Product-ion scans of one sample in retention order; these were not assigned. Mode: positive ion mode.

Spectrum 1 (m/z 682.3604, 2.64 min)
ms2 <- data.frame(mz = c(525.1650, 525.1988, 581.2430, 637.3044, 659.2811, 680.1717, 682.3618),
  intensity = c(1, 2, 17, 20, 3, 3, 100))

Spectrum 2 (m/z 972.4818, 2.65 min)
ms2 <- data.frame(mz = c(581.2430, 637.3052, 654.3316, 972.4841),
  intensity = c(16, 100, 27, 16))

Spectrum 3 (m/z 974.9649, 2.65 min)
ms2 <- data.frame(mz = c(525.1774, 581.2416, 582.2466, 583.2482, 584.2522, 637.3047, 638.3063, 639.3128, 640.3149, 641.3186, 654.3358, 655.3351, 656.3407, 659.2874, 974.9589),
  intensity = c(4, 17, 6, 5, 4, 100, 35, 28, 12, 3, 16, 7, 6, 51, 42))

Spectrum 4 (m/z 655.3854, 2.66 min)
ms2 <- data.frame(mz = c(337.0247, 393.0869, 525.1808, 526.1841, 581.2432, 582.2457, 637.3059, 638.3074),
  intensity = c(4, 4, 7, 13, 16, 39, 12, 100))

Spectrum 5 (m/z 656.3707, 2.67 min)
ms2 <- data.frame(mz = c(526.1829, 527.1862, 582.2464, 583.2489, 638.3080, 639.3109),
  intensity = c(5, 8, 13, 38, 9, 100))

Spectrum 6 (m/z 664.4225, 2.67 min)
ms2 <- data.frame(mz = c(124.9990, 184.0731, 339.0350, 395.0890, 526.1906, 527.1921, 582.2298, 583.2423, 639.3058, 639.3287, 664.4210),
  intensity = c(1, 27, 1, 2, 2, 6, 6, 15, 2, 3, 100))

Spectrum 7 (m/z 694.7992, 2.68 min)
ms2 <- data.frame(mz = c(413.2647, 525.1810, 579.5337, 581.2397, 634.4422, 637.3060, 656.2799, 665.2839, 686.2930, 694.8038),
  intensity = c(4, 5, 100, 13, 16, 27, 11, 3, 10, 17))

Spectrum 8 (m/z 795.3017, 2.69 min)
ms2 <- data.frame(mz = c(581.2408, 637.3063, 654.3328, 735.2723, 753.2823, 795.2927),
  intensity = c(6, 29, 12, 100, 26, 8))

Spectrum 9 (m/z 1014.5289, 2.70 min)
ms2 <- data.frame(mz = c(102.1283, 525.1761, 581.2389, 637.3100, 638.3127, 639.3090, 654.3380, 659.2885, 659.3258, 660.2917, 736.4109, 737.3898, 737.4194, 738.4254, 894.2561, 954.2539, 974.4139, 974.9336, 975.4343, 975.9423, 983.5217, 1014.5141),
  intensity = c(4, 6, 18, 100, 12, 10, 21, 6, 4, 13, 18, 7, 15, 49, 10, 5, 9, 34, 14, 33, 5, 36))

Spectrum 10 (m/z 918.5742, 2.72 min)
ms2 <- data.frame(mz = c(282.2795, 525.1795, 581.2411, 637.3058, 918.5757),
  intensity = c(3, 4, 28, 100, 69))

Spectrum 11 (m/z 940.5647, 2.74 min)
ms2 <- data.frame(mz = c(531.2722, 532.2770, 533.2809, 637.3073, 659.2861, 940.5595),
  intensity = c(8, 12, 9, 4, 100, 38))

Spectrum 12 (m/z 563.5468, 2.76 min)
ms2 <- data.frame(mz = c(119.0873, 120.0907, 149.1298, 173.0755, 238.1737, 247.2436, 265.2535, 282.2793, 283.1857, 442.1487, 463.2817, 483.4113, 503.3354, 527.4149, 528.4120, 532.2729, 532.2847, 545.4745, 546.2576, 546.3004, 546.3715, 563.5526),
  intensity = c(11, 7, 6, 11, 4, 8, 10, 100, 4, 5, 5, 11, 6, 5, 4, 16, 4, 8, 7, 37, 9, 37))

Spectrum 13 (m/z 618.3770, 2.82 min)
ms2 <- data.frame(mz = c(88.1126, 119.0848, 337.2390, 338.2442, 339.2650, 454.1814, 531.2786, 582.4372, 618.3761),
  intensity = c(44, 2, 2, 2, 1, 2, 19, 5, 100))

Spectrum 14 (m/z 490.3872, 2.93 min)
ms2 <- data.frame(mz = c(100.1112, 133.0853, 149.0297, 167.0705, 181.0645, 274.9843, 291.1627, 371.2468, 447.2774, 472.3746, 473.1457, 473.3552, 490.3844),
  intensity = c(69, 8, 10, 4, 9, 9, 3, 71, 49, 7, 6, 22, 100))

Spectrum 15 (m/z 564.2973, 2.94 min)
ms2 <- data.frame(mz = c(235.9929, 279.9694, 441.9034, 443.2214, 461.2314, 504.2088, 504.2483, 504.2784, 504.3029, 505.0775, 522.3054, 547.2897, 547.3074, 564.3021),
  intensity = c(3, 10, 10, 92, 54, 8, 8, 100, 20, 3, 14, 5, 11, 38))

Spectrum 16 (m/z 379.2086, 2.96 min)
ms2 <- data.frame(mz = c(149.0228, 196.9395, 214.9545, 256.9569, 258.9494),
  intensity = c(56, 6, 100, 13, 13))

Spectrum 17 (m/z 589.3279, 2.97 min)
ms2 <- data.frame(mz = c(59.0635, 119.0833, 571.4103, 589.3237),
  intensity = c(30, 1, 6, 100))

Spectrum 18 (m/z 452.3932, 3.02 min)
ms2 <- data.frame(mz = c(59.0619, 81.0718, 88.1142, 89.0580, 95.0856, 123.1143, 133.0871, 149.0234, 231.2130, 239.1456, 239.1584, 271.9412, 343.3103, 399.3216, 417.3397, 417.3725, 435.1475, 435.1622, 435.3558),
  intensity = c(24, 7, 10, 17, 12, 4, 17, 13, 19, 26, 26, 18, 14, 100, 42, 15, 23, 15, 74))

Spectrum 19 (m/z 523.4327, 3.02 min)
ms2 <- data.frame(mz = c(132.1420, 161.1318, 184.0640, 207.1741, 265.9685, 418.9916, 469.4120, 505.4278, 506.4314),
  intensity = c(19, 28, 15, 8, 36, 23, 12, 100, 63))

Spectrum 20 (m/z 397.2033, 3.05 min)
ms2 <- data.frame(mz = c(101.0625, 119.0871, 133.0665, 149.0250, 216.9514, 256.9633, 397.1994),
  intensity = c(4, 100, 14, 7, 24, 46, 8))

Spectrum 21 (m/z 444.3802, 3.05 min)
ms2 <- data.frame(mz = c(59.0622, 310.2074, 310.2215, 324.2265, 384.3329, 444.3799),
  intensity = c(39, 13, 13, 9, 10, 100))

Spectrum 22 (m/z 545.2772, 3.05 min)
ms2 <- data.frame(mz = c(136.0749, 165.0285, 183.0410, 229.0006, 379.1066, 379.1282, 435.1641, 439.1985, 545.2742),
  intensity = c(6, 5, 27, 46, 24, 7, 100, 8, 32))

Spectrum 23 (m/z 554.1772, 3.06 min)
ms2 <- data.frame(mz = c(207.0384, 223.0619, 265.0197, 266.9973, 268.9756, 281.0510, 285.0045, 297.0816, 299.0626, 341.0229, 355.0708, 371.1008, 429.0887, 519.1377, 537.1522, 554.1693),
  intensity = c(11, 45, 5, 19, 6, 34, 14, 4, 8, 5, 89, 100, 11, 3, 10, 18))

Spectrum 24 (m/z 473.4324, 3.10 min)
ms2 <- data.frame(mz = c(59.0666, 88.0790, 88.1132, 167.0716, 189.0988, 189.1079, 209.0811, 220.1843, 413.2626, 455.4009),
  intensity = c(5, 4, 25, 13, 14, 9, 13, 16, 62, 100))

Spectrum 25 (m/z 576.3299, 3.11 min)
ms2 <- data.frame(mz = c(59.0639, 69.0367, 119.0871, 133.0608, 184.0717, 237.1642, 263.1264, 307.1202, 397.1921, 531.2743, 557.4589, 558.4573, 576.3270),
  intensity = c(4, 5, 40, 7, 8, 13, 19, 7, 28, 100, 10, 7, 57))

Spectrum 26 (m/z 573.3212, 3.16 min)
ms2 <- data.frame(mz = c(119.0848, 161.1337, 175.1111, 472.1385, 496.1657, 496.1909, 555.4280, 556.3247, 573.3265),
  intensity = c(60, 100, 15, 19, 13, 13, 54, 13, 78))

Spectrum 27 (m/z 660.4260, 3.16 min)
ms2 <- data.frame(mz = c(184.0735, 600.2527, 625.5056, 660.4355),
  intensity = c(21, 8, 8, 100))

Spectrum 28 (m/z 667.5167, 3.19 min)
ms2 <- data.frame(mz = c(309.2100, 322.1853, 323.2244, 327.2209, 341.2345, 345.2306, 353.2314, 359.2493, 365.2416, 383.2457, 401.2618, 607.3361, 607.4116, 607.4953, 625.5180, 665.3664, 667.5196),
  intensity = c(20, 1, 24, 7, 10, 1, 1, 1, 1, 5, 1, 1, 2, 16, 1, 1, 100))

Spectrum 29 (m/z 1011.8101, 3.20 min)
ms2 <- data.frame(mz = c(309.2092, 635.4911, 653.4995, 667.5181, 685.5316, 727.5394, 1011.8116),
  intensity = c(4, 3, 3, 100, 4, 14, 90))

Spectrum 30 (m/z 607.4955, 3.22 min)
ms2 <- data.frame(mz = c(219.1769, 323.2266, 341.2373, 359.2472, 413.2642, 431.3959, 547.3110, 572.4826, 607.4937),
  intensity = c(6, 100, 46, 4, 8, 3, 7, 3, 70))

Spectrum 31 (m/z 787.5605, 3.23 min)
ms2 <- data.frame(mz = c(309.2090, 327.2207, 383.2469, 401.2559, 443.2664, 461.2801, 635.4982, 653.5059, 667.5158, 727.5396, 787.5577),
  intensity = c(24, 11, 12, 7, 100, 4, 8, 10, 20, 33, 92))

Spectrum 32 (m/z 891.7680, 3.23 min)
ms2 <- data.frame(mz = c(184.0725, 323.2250, 341.2353, 511.1952, 547.3486, 547.4236, 565.3763, 607.4986, 625.5167, 735.5088, 755.4367, 771.3784, 795.4373, 795.4818, 813.5005, 813.5472, 831.4139, 831.5349, 831.5940, 855.5483, 873.5604, 891.7692),
  intensity = c(14, 54, 39, 11, 10, 9, 5, 100, 16, 16, 6, 5, 17, 30, 54, 8, 6, 6, 20, 11, 11, 53))

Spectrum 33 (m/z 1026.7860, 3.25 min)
ms2 <- data.frame(mz = c(327.2899, 650.4610, 664.4764, 668.4721, 669.4854, 682.3223, 682.4952, 724.5131, 742.5139, 990.6677, 990.7434, 1026.7886),
  intensity = c(4, 5, 11, 8, 4, 4, 100, 10, 45, 4, 4, 73))

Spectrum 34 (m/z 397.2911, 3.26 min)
ms2 <- data.frame(mz = c(55.0534, 57.0755, 71.0881, 72.0878, 102.0671, 113.1306, 119.0700, 119.0835, 121.0247, 149.0232, 150.0256, 155.0338, 173.0439, 250.0723, 256.9681, 262.1556, 285.1631, 338.2039, 380.2148, 397.2893),
  intensity = c(4, 9, 9, 10, 8, 6, 11, 8, 5, 100, 58, 17, 36, 4, 12, 7, 20, 36, 97, 74))

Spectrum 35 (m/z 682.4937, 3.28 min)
ms2 <- data.frame(mz = c(103.0891, 219.1727, 292.2070, 297.1622, 324.1843, 327.2843, 337.2575, 338.2065, 356.2112, 398.1961, 430.2402, 622.4695, 664.4903, 682.4943),
  intensity = c(7, 3, 1, 3, 4, 7, 4, 4, 4, 4, 4, 6, 35, 100))

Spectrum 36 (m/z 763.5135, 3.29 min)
ms2 <- data.frame(mz = c(309.2129, 373.1860, 383.2480, 401.2548, 401.2657, 419.2248, 419.2818, 485.3271, 555.2061, 599.2013, 607.4987, 635.4841, 643.1940, 653.4998, 653.5267, 667.5109, 667.5419, 703.3727, 727.5085, 727.5424, 728.5075, 763.5191),
  intensity = c(22, 5, 16, 11, 11, 10, 5, 7, 6, 18, 6, 13, 6, 9, 6, 32, 17, 14, 28, 32, 9, 100))

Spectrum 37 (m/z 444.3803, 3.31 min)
ms2 <- data.frame(mz = c(59.0624, 59.0788, 149.0201, 164.0694, 309.2081, 310.2094, 310.2294, 323.2264, 324.2173, 324.2319, 328.2234, 342.2326, 384.2555, 427.3037, 444.3857),
  intensity = c(100, 13, 3, 11, 8, 65, 15, 41, 35, 44, 44, 34, 17, 18, 94))

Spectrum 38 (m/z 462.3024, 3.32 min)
ms2 <- data.frame(mz = c(131.0864, 135.0802, 195.1203, 207.1024, 209.1192, 222.1372, 235.1461, 237.1636, 237.1851, 353.2291, 429.0895, 445.1139, 445.2598, 445.2756),
  intensity = c(9, 9, 5, 15, 14, 4, 4, 100, 3, 7, 4, 7, 4, 4))

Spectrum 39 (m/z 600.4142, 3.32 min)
ms2 <- data.frame(mz = c(164.1335, 219.1769, 220.1788, 221.1828, 222.1847, 242.0935, 301.1339, 327.1475, 547.5092, 564.3858, 565.2914, 565.4109, 583.3851),
  intensity = c(4, 53, 56, 40, 7, 7, 11, 5, 13, 7, 13, 100, 5))

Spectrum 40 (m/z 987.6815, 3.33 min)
ms2 <- data.frame(mz = c(219.1760, 391.2809, 580.3676, 597.3986, 987.6688),
  intensity = c(37, 5, 6, 100, 5))

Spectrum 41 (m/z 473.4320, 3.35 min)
ms2 <- data.frame(mz = c(88.0777, 88.1117, 413.1413, 413.2403, 413.2719, 473.4326),
  intensity = c(4, 34, 19, 5, 100, 55))

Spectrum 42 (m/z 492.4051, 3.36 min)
ms2 <- data.frame(mz = c(102.1287, 113.0729, 166.0532, 251.0515, 307.1036, 325.2161, 363.1730, 395.3605, 419.2308, 419.2640, 432.3441, 474.3702, 475.3006, 492.4015),
  intensity = c(100, 4, 4, 19, 28, 10, 63, 6, 25, 6, 4, 18, 53, 28))

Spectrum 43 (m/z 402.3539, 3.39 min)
ms2 <- data.frame(mz = c(71.0835, 85.1031, 88.1140, 116.1087, 119.0285, 156.1376, 156.1482, 174.1461, 257.0120, 269.2502, 289.0604, 302.1470, 318.9962, 349.3033, 367.2267, 367.3186, 385.3033, 402.3585),
  intensity = c(2, 2, 2, 2, 3, 1, 1, 6, 3, 18, 4, 3, 1, 2, 2, 2, 1, 100))

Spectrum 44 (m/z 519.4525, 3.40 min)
ms2 <- data.frame(mz = c(88.1129, 129.0580, 129.1069, 166.0511, 323.2222, 326.2742, 354.9589, 363.2657, 413.2599, 413.2831, 416.3434, 422.3766, 432.3493, 432.3629, 439.3687, 459.1860, 459.3394, 459.3606, 468.3159, 502.3249, 519.4490),
  intensity = c(25, 17, 16, 41, 10, 3, 3, 4, 63, 19, 15, 4, 100, 17, 8, 16, 16, 7, 16, 8, 61))

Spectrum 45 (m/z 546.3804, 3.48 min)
ms2 <- data.frame(mz = c(133.0643, 177.0912, 291.2288, 373.3862, 409.3928, 449.3978, 529.3643, 529.4450, 529.4579, 546.3798),
  intensity = c(20, 94, 5, 5, 3, 5, 6, 10, 6, 100))

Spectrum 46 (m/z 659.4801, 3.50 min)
ms2 <- data.frame(mz = c(133.0836, 221.1409, 235.1426, 269.1424, 374.1570, 381.3065, 553.2722, 555.2391, 599.3531, 599.3895, 621.4398, 642.4818, 659.4809),
  intensity = c(7, 4, 9, 5, 8, 11, 3, 10, 14, 12, 4, 4, 100))

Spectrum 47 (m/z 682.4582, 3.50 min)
ms2 <- data.frame(mz = c(59.0649, 119.0857, 133.0679, 237.1617, 411.1918, 441.1874, 516.2078, 531.2602, 531.2817, 531.3025, 545.2585, 622.3354, 627.3698, 665.3191, 665.3408, 665.3561, 665.3677, 682.4556),
  intensity = c(13, 44, 66, 28, 42, 58, 16, 16, 100, 63, 13, 34, 17, 18, 88, 38, 29, 48))

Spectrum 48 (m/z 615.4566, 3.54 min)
ms2 <- data.frame(mz = c(71.0821, 89.0611, 133.0837, 177.1124, 281.2429, 300.2646, 317.2680, 319.2155, 495.2139, 513.2424, 555.2437, 606.9189, 606.9598, 615.4582),
  intensity = c(2, 9, 4, 6, 4, 4, 6, 10, 3, 3, 14, 3, 12, 100))

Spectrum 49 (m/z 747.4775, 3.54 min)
ms2 <- data.frame(mz = c(219.1824, 276.0973, 382.1397, 400.1344, 400.1695, 438.2024, 506.1900, 562.2509, 562.2792, 600.3190, 618.3167, 618.3890, 669.0671, 674.3796, 674.4084, 687.3040, 730.4361, 747.4699),
  intensity = c(6, 15, 3, 3, 3, 7, 39, 36, 5, 8, 100, 5, 3, 29, 5, 3, 20, 48))

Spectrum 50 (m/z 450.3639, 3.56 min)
ms2 <- data.frame(mz = c(59.0633, 60.0660, 60.0813, 149.0242, 390.2182, 415.2872, 415.3145, 415.3554, 433.1493, 433.3719, 450.3676),
  intensity = c(100, 20, 3, 4, 4, 5, 7, 17, 15, 33, 22))

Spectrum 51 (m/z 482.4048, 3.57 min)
ms2 <- data.frame(mz = c(89.0639, 133.0808, 133.0910, 177.1172, 184.0775, 195.1259, 225.0559, 256.9656, 283.0560, 283.1726, 290.0715, 350.3368, 352.2122, 419.3871, 441.3092, 447.3924, 465.1343, 465.3799, 465.4220, 482.4102),
  intensity = c(7, 2, 7, 2, 4, 11, 7, 2, 9, 40, 4, 13, 4, 5, 4, 3, 8, 46, 3, 100))

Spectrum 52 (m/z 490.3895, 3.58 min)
ms2 <- data.frame(mz = c(83.0874, 100.1124, 190.0876, 237.1575, 256.9647, 274.9643, 318.1065, 332.2874, 371.2401, 472.3807, 473.1471, 473.2931, 490.3842),
  intensity = c(3, 100, 5, 7, 5, 4, 17, 6, 31, 5, 17, 10, 78))

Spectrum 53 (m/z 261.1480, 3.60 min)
ms2 <- data.frame(mz = c(54.9980, 98.9758, 99.9750, 116.9879, 139.9989, 141.0051, 158.0171, 158.9954, 159.0300, 160.0407, 200.0635),
  intensity = c(13, 100, 29, 16, 24, 17, 14, 33, 14, 18, 16))

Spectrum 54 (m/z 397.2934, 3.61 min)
ms2 <- data.frame(mz = c(72.0914, 88.1102, 149.0233, 149.0461, 150.0286, 154.0313, 155.0317, 173.0435, 234.9566, 256.9629, 256.9725, 261.1522, 274.9848, 285.1648, 292.9837, 323.2258, 337.1780, 337.2478, 380.2014, 380.2183, 380.2270, 397.2934),
  intensity = c(4, 6, 41, 4, 20, 3, 19, 27, 7, 22, 3, 9, 3, 27, 6, 16, 6, 10, 4, 17, 4, 100))

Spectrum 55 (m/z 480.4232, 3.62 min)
ms2 <- data.frame(mz = c(69.0672, 73.0463, 88.1127, 89.1168, 150.0268, 151.1027, 207.0335, 223.0643, 239.1558, 281.0498, 297.0790, 315.9799, 371.0963, 373.0959, 445.0983, 445.3692, 462.3853, 463.1440, 463.3547, 463.3889, 463.4159, 480.4292),
  intensity = c(5, 7, 100, 58, 5, 6, 17, 24, 12, 40, 17, 8, 9, 7, 7, 20, 20, 29, 10, 64, 24, 69))

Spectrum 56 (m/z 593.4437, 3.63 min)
ms2 <- data.frame(mz = c(133.0854, 177.1056, 184.0795, 277.2262, 279.2337, 295.2262, 404.3676, 459.3448, 465.2363, 472.9975, 489.3554, 495.2472, 531.2084, 531.2504, 558.4585, 558.4962, 576.3591, 576.4675, 584.9289, 593.4416),
  intensity = c(14, 18, 5, 3, 17, 12, 14, 30, 33, 15, 15, 4, 24, 12, 37, 24, 33, 8, 43, 100))

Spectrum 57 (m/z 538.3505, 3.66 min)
ms2 <- data.frame(mz = c(104.1085, 119.0840, 124.9942, 133.0617, 177.0912, 179.1418, 184.0741, 193.1580, 209.1529, 223.0646, 253.1826, 281.0436, 327.2418, 328.9533, 369.2518, 387.2502, 387.2644, 417.0341, 478.2683, 521.3199, 521.3516, 538.3511),
  intensity = c(62, 42, 17, 11, 56, 9, 29, 13, 10, 21, 34, 13, 12, 9, 13, 51, 11, 14, 22, 54, 11, 100))

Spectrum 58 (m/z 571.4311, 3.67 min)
ms2 <- data.frame(mz = c(89.0612, 133.0840, 133.0957, 301.1575, 321.2418, 413.2710, 433.3294, 446.0176, 451.3482, 469.3464, 497.1935, 509.1987, 511.2103, 511.3541, 511.3938, 518.4711, 527.2623, 529.0559, 536.3671, 562.9150, 562.9483, 571.4317),
  intensity = c(4, 4, 3, 3, 18, 55, 4, 2, 14, 11, 21, 7, 4, 7, 6, 2, 2, 2, 4, 28, 4, 100))

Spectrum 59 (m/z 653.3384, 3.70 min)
ms2 <- data.frame(mz = c(99.0258, 329.0969, 353.0036, 369.1864, 409.0652, 485.1039, 541.1576, 597.2186),
  intensity = c(3, 11, 5, 8, 10, 4, 47, 100))

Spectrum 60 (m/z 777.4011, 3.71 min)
ms2 <- data.frame(mz = c(163.1135, 381.2994, 486.1439, 542.2076, 592.2104, 648.2520, 704.3077, 704.3518, 760.3701, 777.3896),
  intensity = c(8, 5, 5, 4, 6, 21, 87, 7, 100, 19))

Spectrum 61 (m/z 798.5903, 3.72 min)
ms2 <- data.frame(mz = c(149.0224, 167.0328, 261.1481, 279.1593, 391.2844),
  intensity = c(21, 8, 4, 9, 100))

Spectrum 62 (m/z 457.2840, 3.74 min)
ms2 <- data.frame(mz = c(173.0413, 285.1648, 323.2259, 341.2339, 397.2704, 397.2939, 401.2190, 457.2817),
  intensity = c(6, 7, 100, 30, 18, 17, 10, 89))

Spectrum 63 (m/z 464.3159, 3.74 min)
ms2 <- data.frame(mz = c(149.0436, 181.0293, 237.1597, 341.0320, 447.2856, 447.3074),
  intensity = c(10, 23, 30, 9, 100, 32))

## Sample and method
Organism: Homo sapiens
Study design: Plasma lipidomics of patients with metabolic syndrome across several clinic visits, compared with control subjects. Pooled plasma, experiment pools and lipid standards serve as quality controls.
Time: visit 1
Material: plasma
Clinical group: metabolic syndrome
Dataset: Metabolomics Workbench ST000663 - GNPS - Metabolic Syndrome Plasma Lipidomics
